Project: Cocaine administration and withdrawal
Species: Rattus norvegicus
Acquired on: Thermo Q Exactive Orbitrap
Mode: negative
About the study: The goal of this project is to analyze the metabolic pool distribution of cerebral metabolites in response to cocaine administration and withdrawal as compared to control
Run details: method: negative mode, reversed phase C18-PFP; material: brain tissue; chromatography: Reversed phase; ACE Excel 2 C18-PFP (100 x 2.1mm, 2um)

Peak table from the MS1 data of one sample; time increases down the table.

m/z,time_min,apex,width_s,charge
171.2,4.93,6.0e4,2,-
422.3,4.95,8.5e4,2,1
412.9,4.98,4.1e4,3,-
514.3,4.99,9.3e4,3,1
497.2,4.99,4.1e4,3,1
422.2,5.00,4.5e4,2,-
243.2,5.00,1.8e5,2,1
241.2,5.01,3.3e5,2,1
407.3,5.02,8.4e5,2,1
837.6,5.02,1.4e5,1,1
491.0,5.02,9.8e4,2,1
815.4,5.02,8.4e4,1,1
239.2,5.02,4.6e4,2,1
279.2,5.03,5.5e4,2,1
316.2,5.03,4.3e4,3,-
223.2,5.04,1.2e5,2,1
227.2,5.04,5.0e4,2,1
243.2,5.05,2.2e6,2,1
293.3,5.06,4.0e4,8,-
221.1,5.07,1.5e6,2,1
269.2,5.07,2.8e5,3,-
267.2,5.07,3.9e4,6,-
277.1,5.07,5.2e5,2,1
197.2,5.07,1.4e5,2,1
255.2,5.07,1.1e5,2,1
317.2,5.07,8.9e4,2,1
327.2,5.07,4.9e4,3,1
194.1,5.07,4.1e4,2,-
249.2,5.10,2.4e5,2,1
271.3,5.12,6.1e5,3,1
241.2,5.13,3.3e5,2,1
659.3,5.13,8.6e4,2,1
681.3,5.13,4.9e4,2,1
317.1,5.13,2.8e5,2,1
270.3,5.13,4.2e4,3,-
635.3,5.14,5.6e5,2,1
657.3,5.14,2.0e5,2,1
295.3,5.14,1.3e5,4,1
304.2,5.15,4.8e4,1,1
267.2,5.15,4.5e4,2,1
